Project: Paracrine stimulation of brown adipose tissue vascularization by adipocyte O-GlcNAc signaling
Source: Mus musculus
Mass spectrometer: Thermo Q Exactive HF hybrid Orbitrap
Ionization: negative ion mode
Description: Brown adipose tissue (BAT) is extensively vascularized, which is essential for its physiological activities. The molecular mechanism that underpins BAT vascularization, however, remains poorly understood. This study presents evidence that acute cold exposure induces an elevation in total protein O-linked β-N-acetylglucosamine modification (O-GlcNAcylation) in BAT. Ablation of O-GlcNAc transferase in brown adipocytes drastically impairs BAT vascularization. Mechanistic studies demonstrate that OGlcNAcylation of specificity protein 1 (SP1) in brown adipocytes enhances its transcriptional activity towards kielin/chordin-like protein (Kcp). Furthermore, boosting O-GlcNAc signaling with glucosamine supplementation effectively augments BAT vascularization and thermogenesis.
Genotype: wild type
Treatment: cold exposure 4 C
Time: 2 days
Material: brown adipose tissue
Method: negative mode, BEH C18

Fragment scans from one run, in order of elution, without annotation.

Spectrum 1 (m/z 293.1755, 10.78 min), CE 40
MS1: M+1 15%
BEGIN PEAKS
67.0883; 4,
71.0137; 11,
96.9601; 20,
99.9303; 4,
102.9567; 8,
118.9365; 4,
170.1243; 4,
191.1562; 4,
192.1157; 7,
205.1236; 6,
220.1468; 49,
221.1546; 100,
236.1053; 71,
271.3283; 5,
293.1783; 29
END PEAKS

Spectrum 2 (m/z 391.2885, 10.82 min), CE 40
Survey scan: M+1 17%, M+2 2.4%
BEGIN PEAKS
94.8625; 34,
133.8424; 33,
208.2511; 40,
217.9443; 33,
254.9184; 40,
302.9886; 100,
333.0955; 32,
340.8070; 39,
372.0883; 32
END PEAKS

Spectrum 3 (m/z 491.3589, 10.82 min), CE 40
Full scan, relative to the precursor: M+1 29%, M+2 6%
BEGIN PEAKS
69.0753; 68,
80.9835; 76,
105.0799; 100,
127.8949; 76,
213.0489; 79,
221.2336; 79,
268.8962; 79,
328.7790; 84,
334.3286; 77,
338.2331; 83,
349.7953; 96
END PEAKS

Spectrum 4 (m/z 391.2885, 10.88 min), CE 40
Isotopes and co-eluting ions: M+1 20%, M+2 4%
BEGIN PEAKS
51.9296; 38,
72.9386; 42,
79.9612; 47,
86.9184; 38,
130.8583; 45,
145.9396; 42,
187.0017; 43,
195.8890; 44,
208.2444; 80,
237.0736; 41,
289.9724; 41,
302.9815; 100
END PEAKS

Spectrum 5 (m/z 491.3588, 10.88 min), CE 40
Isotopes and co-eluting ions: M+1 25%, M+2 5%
BEGIN PEAKS
104.8539; 87,
123.8881; 100,
261.2314; 94,
312.1658; 97,
323.8416; 90,
333.9625; 100,
448.4505; 97
END PEAKS

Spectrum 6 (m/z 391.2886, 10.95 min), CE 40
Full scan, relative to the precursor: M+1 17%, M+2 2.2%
BEGIN PEAKS
50.0740; 66,
168.8022; 61,
187.0013; 100,
254.9888; 81,
265.0682; 78,
271.1369; 63,
302.9873; 69,
348.8674; 73
END PEAKS

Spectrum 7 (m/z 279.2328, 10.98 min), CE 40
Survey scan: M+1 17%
BEGIN PEAKS
102.9569; 1,
279.2328; 100
END PEAKS

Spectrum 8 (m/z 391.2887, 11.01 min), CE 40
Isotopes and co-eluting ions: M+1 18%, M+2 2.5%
BEGIN PEAKS
63.0304; 50,
93.0203; 53,
254.9874; 96,
302.9836; 100,
324.7915; 57
END PEAKS

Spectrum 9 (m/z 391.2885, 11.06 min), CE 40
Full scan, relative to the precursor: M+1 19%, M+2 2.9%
BEGIN PEAKS
51.6454; 75,
51.6669; 74,
64.3326; 100,
66.8972; 86,
72.4543; 77,
92.5792; 96,
102.2034; 81,
183.4352; 89,
209.6450; 79,
211.6440; 88,
217.4913; 86,
231.6655; 90,
250.4989; 79,
254.9888; 97,
268.9107; 82,
279.4813; 78,
284.5067; 90,
377.4852; 87,
389.5941; 95
END PEAKS

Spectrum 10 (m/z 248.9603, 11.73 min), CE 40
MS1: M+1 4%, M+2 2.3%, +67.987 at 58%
BEGIN PEAKS
51.9308; 4,
53.0522; 4,
61.0600; 6,
76.9025; 4,
84.0587; 5,
112.9857; 100,
147.1489; 5,
205.1595; 7,
228.9322; 5
END PEAKS

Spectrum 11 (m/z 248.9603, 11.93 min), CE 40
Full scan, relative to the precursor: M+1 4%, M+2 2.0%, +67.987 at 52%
BEGIN PEAKS
52.0435; 5,
72.0545; 5,
78.0021; 5,
93.0772; 5,
112.9857; 100,
147.9269; 6,
241.1012; 6
END PEAKS

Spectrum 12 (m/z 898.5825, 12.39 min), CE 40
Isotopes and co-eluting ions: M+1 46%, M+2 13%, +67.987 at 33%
BEGIN PEAKS
112.9857; 100
END PEAKS

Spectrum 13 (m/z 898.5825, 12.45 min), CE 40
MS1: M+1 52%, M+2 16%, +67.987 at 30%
BEGIN PEAKS
112.9857; 100
END PEAKS

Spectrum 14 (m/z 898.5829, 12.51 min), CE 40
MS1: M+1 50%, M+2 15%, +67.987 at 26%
BEGIN PEAKS
112.9857; 100
END PEAKS

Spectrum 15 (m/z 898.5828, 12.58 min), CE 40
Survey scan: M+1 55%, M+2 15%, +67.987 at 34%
BEGIN PEAKS
112.9857; 100
END PEAKS

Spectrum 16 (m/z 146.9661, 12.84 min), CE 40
BEGIN PEAKS
57.2639; 3,
59.7177; 3,
61.9883; 100,
63.7867; 3,
64.5510; 2,
70.7465; 2,
83.1683; 2,
88.3596; 3,
103.1341; 3
END PEAKS

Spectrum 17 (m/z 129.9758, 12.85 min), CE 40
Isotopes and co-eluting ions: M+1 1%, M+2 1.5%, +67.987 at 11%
BEGIN PEAKS
61.9882; 100,
93.0349; 7,
112.0395; 6
END PEAKS

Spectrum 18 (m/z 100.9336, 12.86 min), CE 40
BEGIN PEAKS
61.8309; 16,
62.8059; 17,
80.3803; 17,
95.5363; 15,
96.1754; 17,
100.9336; 100
END PEAKS

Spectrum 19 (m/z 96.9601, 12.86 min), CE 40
BEGIN PEAKS
78.9591; 4,
79.9573; 6,
96.9601; 100
END PEAKS

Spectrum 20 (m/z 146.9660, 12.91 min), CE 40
BEGIN PEAKS
58.9925; 2,
61.9883; 100,
68.0278; 3,
87.0086; 5
END PEAKS

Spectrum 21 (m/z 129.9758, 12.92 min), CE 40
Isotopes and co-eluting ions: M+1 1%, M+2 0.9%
BEGIN PEAKS
52.7276; 4,
57.5644; 4,
59.6037; 4,
61.9883; 100,
65.0321; 5,
80.7455; 5,
93.7748; 5,
97.5370; 4,
106.3328; 4,
114.7763; 4,
126.3361; 4
END PEAKS

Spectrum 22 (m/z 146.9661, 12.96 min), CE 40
BEGIN PEAKS
61.9883; 100
END PEAKS

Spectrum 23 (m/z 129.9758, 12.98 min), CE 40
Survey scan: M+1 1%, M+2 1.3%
BEGIN PEAKS
56.0197; 5,
61.9883; 100,
63.0672; 6,
126.8740; 5
END PEAKS

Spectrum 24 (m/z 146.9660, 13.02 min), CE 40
BEGIN PEAKS
61.9883; 100,
79.6042; 2
END PEAKS

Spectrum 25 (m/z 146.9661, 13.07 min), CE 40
BEGIN PEAKS
52.8831; 2,
55.2342; 2,
60.6352; 2,
61.6040; 2,
61.7488; 2,
61.9883; 100,
70.5308; 2,
70.9630; 3,
107.2545; 2,
119.8632; 3,
126.2264; 2
END PEAKS

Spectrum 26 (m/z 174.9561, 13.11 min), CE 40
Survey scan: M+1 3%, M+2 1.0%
BEGIN PEAKS
53.0493; 4,
70.9770; 3,
73.8796; 3,
118.9663; 44,
146.9613; 100,
174.9560; 6
END PEAKS

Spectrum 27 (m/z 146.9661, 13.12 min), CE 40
BEGIN PEAKS
53.5119; 2,
58.2756; 4,
61.9883; 100,
65.1277; 4,
66.3410; 3,
70.5394; 3,
71.3825; 3,
76.7650; 3,
83.6048; 3,
83.7167; 3,
107.2413; 3,
128.5054; 3,
140.1404; 3,
142.5828; 3
END PEAKS

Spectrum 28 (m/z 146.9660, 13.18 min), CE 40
BEGIN PEAKS
51.0775; 3,
61.9883; 100,
119.8830; 4,
129.8458; 3
END PEAKS

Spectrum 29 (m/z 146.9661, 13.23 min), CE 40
BEGIN PEAKS
61.9883; 100,
77.9976; 4,
95.9637; 4,
115.0234; 4
END PEAKS

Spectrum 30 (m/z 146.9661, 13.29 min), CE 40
BEGIN PEAKS
51.2187; 3,
52.6865; 3,
57.3242; 4,
60.6723; 4,
61.9883; 100,
62.8770; 4,
64.3718; 4,
66.1394; 4,
70.0888; 4,
75.4225; 4,
132.7199; 4,
140.1957; 3
END PEAKS

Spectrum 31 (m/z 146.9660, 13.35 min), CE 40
BEGIN PEAKS
61.9883; 100,
69.9102; 5,
74.0477; 4,
104.0342; 5
END PEAKS

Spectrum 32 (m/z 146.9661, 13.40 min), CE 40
BEGIN PEAKS
61.9883; 100,
66.5082; 4,
83.9432; 5,
90.0018; 4,
90.8444; 6,
94.5497; 5,
97.6980; 5,
101.5664; 5,
106.1625; 5,
106.7994; 4,
108.2184; 4,
111.5839; 4
END PEAKS

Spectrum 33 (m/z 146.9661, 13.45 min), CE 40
BEGIN PEAKS
55.8953; 5,
61.9883; 100,
74.3986; 5,
92.5236; 5,
94.8055; 4,
122.4943; 5
END PEAKS

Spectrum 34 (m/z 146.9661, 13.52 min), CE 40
BEGIN PEAKS
50.9762; 4,
61.9883; 100,
86.0217; 5,
90.9716; 6,
95.1083; 5,
100.9208; 4,
118.9664; 5,
134.9373; 5
END PEAKS

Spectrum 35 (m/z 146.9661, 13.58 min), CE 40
BEGIN PEAKS
61.9883; 100,
63.9703; 5,
113.1196; 5,
118.9668; 6
END PEAKS

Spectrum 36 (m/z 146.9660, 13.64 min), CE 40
BEGIN PEAKS
52.3137; 4,
53.4871; 4,
56.1204; 4,
61.9882; 100,
65.3862; 4,
69.5598; 4,
88.4735; 4,
103.3161; 4,
109.7471; 4,
118.9666; 5
END PEAKS

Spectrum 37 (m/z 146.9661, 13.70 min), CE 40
BEGIN PEAKS
59.4594; 4,
61.9883; 100,
73.1934; 3,
79.6989; 4,
81.9838; 4,
127.4087; 4,
129.1845; 4
END PEAKS

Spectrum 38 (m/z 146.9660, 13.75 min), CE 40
BEGIN PEAKS
58.0048; 4,
61.9882; 100,
92.0325; 4,
101.8731; 4,
118.9663; 7
END PEAKS

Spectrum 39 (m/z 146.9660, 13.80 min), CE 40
BEGIN PEAKS
61.9883; 100,
64.8316; 4,
70.8991; 4,
82.7548; 5,
114.3365; 4,
118.9662; 5,
119.4191; 4,
120.5025; 5,
136.7953; 4,
139.7503; 5,
142.5208; 4,
142.7941; 5
END PEAKS

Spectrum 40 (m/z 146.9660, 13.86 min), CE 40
BEGIN PEAKS
53.9767; 4,
61.9883; 100,
83.9589; 4,
88.8925; 4,
118.9662; 5
END PEAKS

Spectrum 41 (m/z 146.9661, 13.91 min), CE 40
BEGIN PEAKS
56.2160; 4,
57.7211; 4,
58.3362; 4,
60.3796; 5,
61.9883; 100,
64.3765; 5,
65.7664; 4,
66.3426; 4,
67.7440; 4,
69.3465; 4,
117.0363; 4,
118.9664; 4
END PEAKS

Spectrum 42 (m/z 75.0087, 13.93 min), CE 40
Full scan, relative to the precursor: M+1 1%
BEGIN PEAKS
72.9930; 5,
75.0087; 100
END PEAKS

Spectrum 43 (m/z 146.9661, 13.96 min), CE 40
BEGIN PEAKS
55.7555; 4,
57.3967; 4,
59.9338; 4,
61.9883; 100,
108.9020; 5,
114.2908; 6,
143.2716; 4
END PEAKS

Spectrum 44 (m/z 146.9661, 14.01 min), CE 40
BEGIN PEAKS
61.9883; 100,
77.8826; 4,
86.9882; 4,
128.0618; 4
END PEAKS

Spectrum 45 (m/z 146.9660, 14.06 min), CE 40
BEGIN PEAKS
51.6381; 4,
52.2902; 3,
54.7614; 4,
61.9883; 100,
63.6783; 4,
77.4510; 5,
90.9849; 4,
105.6746; 4,
118.9664; 4
END PEAKS

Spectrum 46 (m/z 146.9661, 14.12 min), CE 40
BEGIN PEAKS
58.0322; 4,
61.9883; 100,
63.7607; 4,
70.5586; 4,
89.2399; 4,
118.9660; 5
END PEAKS

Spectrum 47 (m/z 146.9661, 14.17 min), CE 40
BEGIN PEAKS
50.7180; 3,
56.5626; 4,
61.9882; 100,
63.4494; 4,
74.5177; 4,
75.6876; 4,
104.6420; 4,
116.8803; 4
END PEAKS

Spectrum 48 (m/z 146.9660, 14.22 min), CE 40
BEGIN PEAKS
51.1243; 3,
51.3416; 4,
51.8486; 3,
54.0906; 4,
61.9883; 100,
78.6714; 4,
79.5563; 4,
81.5261; 4,
118.9664; 5,
131.5261; 4
END PEAKS

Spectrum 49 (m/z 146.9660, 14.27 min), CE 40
BEGIN PEAKS
61.9883; 100,
96.0211; 4,
118.9664; 6,
138.0786; 4,
140.8924; 4
END PEAKS

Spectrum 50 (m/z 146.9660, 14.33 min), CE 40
BEGIN PEAKS
61.9883; 100,
67.0040; 4,
115.0387; 4,
118.9663; 6
END PEAKS

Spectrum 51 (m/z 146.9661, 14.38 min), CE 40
BEGIN PEAKS
50.9510; 4,
58.0462; 4,
61.9883; 100,
118.9662; 5,
132.1418; 4
END PEAKS

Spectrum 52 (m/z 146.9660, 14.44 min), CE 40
BEGIN PEAKS
61.9883; 100,
92.1000; 5,
118.9663; 7,
123.0345; 5
END PEAKS

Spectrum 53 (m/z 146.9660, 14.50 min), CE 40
BEGIN PEAKS
51.8740; 4,
52.7151; 4,
52.9718; 4,
53.2176; 4,
61.9883; 100,
65.1716; 4,
74.1300; 4,
118.9664; 4,
119.3152; 4
END PEAKS

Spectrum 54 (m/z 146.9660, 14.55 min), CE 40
BEGIN PEAKS
61.9883; 100,
118.9663; 5,
127.8918; 4,
131.0488; 4
END PEAKS

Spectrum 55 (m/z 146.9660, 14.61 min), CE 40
BEGIN PEAKS
50.9003; 4,
58.9323; 4,
61.9883; 100,
102.9490; 5,
118.9665; 5
END PEAKS

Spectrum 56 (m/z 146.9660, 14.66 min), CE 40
BEGIN PEAKS
61.9883; 100,
92.8675; 4,
115.0156; 4,
119.0615; 4,
125.1222; 4
END PEAKS

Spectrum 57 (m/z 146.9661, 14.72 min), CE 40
BEGIN PEAKS
53.8939; 4,
61.9883; 100,
65.0521; 4,
100.1388; 4,
118.9666; 6,
139.9805; 4
END PEAKS

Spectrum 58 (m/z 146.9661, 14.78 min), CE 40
BEGIN PEAKS
50.1519; 4,
51.5069; 5,
61.9882; 100,
65.9826; 4,
74.2746; 4,
77.9135; 4,
98.4277; 5
END PEAKS

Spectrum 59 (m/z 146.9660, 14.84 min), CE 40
BEGIN PEAKS
61.9883; 100,
67.9564; 4,
81.0029; 4,
83.8844; 4,
83.9298; 4,
88.0236; 5,
91.0531; 4,
115.8929; 4,
118.9665; 7,
119.0089; 4,
119.8846; 4
END PEAKS

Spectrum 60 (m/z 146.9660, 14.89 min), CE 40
BEGIN PEAKS
61.9883; 100,
67.8834; 4,
117.1537; 4,
118.9663; 9,
134.9460; 4
END PEAKS

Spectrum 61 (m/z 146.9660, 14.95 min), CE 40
BEGIN PEAKS
61.9883; 100,
65.1138; 4,
105.6320; 4
END PEAKS
